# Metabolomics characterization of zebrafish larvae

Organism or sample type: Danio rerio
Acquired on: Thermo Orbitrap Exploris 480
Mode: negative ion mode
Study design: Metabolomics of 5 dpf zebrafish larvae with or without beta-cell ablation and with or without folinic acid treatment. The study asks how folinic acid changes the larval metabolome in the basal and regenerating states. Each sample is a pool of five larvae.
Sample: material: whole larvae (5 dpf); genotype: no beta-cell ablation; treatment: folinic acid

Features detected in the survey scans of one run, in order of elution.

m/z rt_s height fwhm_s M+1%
239.871 66 1.3e5 18 -
202.965 66 1.1e5 39 -
153.869 66 9.3e4 7 -
253.217 66 8.8e4 11 -
150.042 66 8.0e4 23 -
119.017 66 8.0e4 18 -
132.868 66 7.7e4 16 -
123.902 66 6.9e4 5 -
199.170 66 6.7e4 7 -
171.139 66 5.8e4 7 -
143.108 66 5.6e4 5 -
117.929 67 4.0e5 11 -
160.935 67 3.9e5 39 -
234.872 67 2.2e5 18 -
179.038 67 1.7e5 10 -
256.236 67 1.5e5 8 -
242.873 67 1.4e5 19 -
157.123 67 1.1e5 6 -
262.819 67 9.8e4 18 -
105.019 67 9.2e4 10 -
137.892 67 8.1e4 30 -
241.217 67 6.1e4 6 -
847.626 67 5.8e4 7 -
340.796 67 4.9e5 27 20
338.795 67 3.7e5 24 -
337.796 67 3.4e5 24 -
334.798 67 3.0e5 24 19
339.796 67 2.6e5 24 -
238.870 67 2.5e5 18 -
114.935 67 1.5e5 5 -
236.870 67 1.4e5 18 -
91.004 67 1.2e5 10 -
379.843 67 9.6e4 23 -
238.913 67 8.7e4 39 -
376.844 67 7.9e4 24 -
259.819 67 6.6e4 18 -
112.986 68 4.6e5 6 -
832.607 68 1.3e5 22 -
165.023 68 1.2e5 44 -
236.953 69 5.4e5 3 -
172.958 69 5.2e5 3 -
140.986 69 4.7e5 45 -
265.075 69 4.0e5 12 -
251.059 69 3.2e5 24 -
195.906 69 2.4e5 3 -
232.925 69 1.5e5 3 -
187.024 69 1.3e5 52 -
218.963 69 1.0e5 4 -
846.623 69 1.0e5 10 -
196.994 69 9.9e4 3 -
237.953 69 8.4e4 3 -
279.233 69 7.7e4 12 -
154.947 69 7.3e4 4 -
192.911 69 7.3e4 4 -
96.009 69 7.3e4 10 -
196.904 69 6.5e4 4 -
287.036 69 5.5e4 22 -
85.004 70 5.5e5 4 -
93.009 70 2.7e5 3 -
171.027 70 1.2e5 44 -
188.952 70 6.7e4 35 -
182.989 71 3.3e5 42 -
96.970 71 2.4e5 3 -
167.837 71 2.0e5 30 -
380.842 71 1.0e5 23 -
162.982 71 6.6e4 44 -
226.996 71 5.9e4 39 -
88.004 72 2.7e5 6 -
118.918 72 1.9e5 15 -
104.043 72 1.6e5 49 -
384.845 72 5.7e4 28 -
228.994 72 5.5e4 26 -
191.108 72 2.1e5 39 -
96.970 73 2.6e5 21 -
169.834 73 2.2e5 29 -
382.843 73 1.4e5 24 -
194.989 73 5.5e4 19 -
88.004 74 2.9e5 2 -
171.832 74 1.2e5 23 -
174.982 74 9.2e4 39 -
241.031 74 8.3e4 40 -
447.870 74 5.3e4 12 -
95.025 75 2.3e5 9 -
120.032 75 1.7e5 6 -
381.843 75 6.9e4 32 -
104.025 77 3.0e5 7 -
110.000 78 6.8e4 36 -
137.986 78 5.5e4 36 -
77.015 80 5.5e4 36 -
88.004 81 3.5e5 7 -
117.929 81 2.8e5 12 -
120.032 83 1.4e5 4 -
118.927 83 7.1e4 8 -
103.015 83 6.0e4 6 -
175.001 83 6.2e4 38 -
79.030 86 4.1e5 24 -
88.004 86 3.8e5 8 3
104.025 86 3.1e5 4 7
95.025 86 2.4e5 10 -
103.015 89 6.9e4 6 -
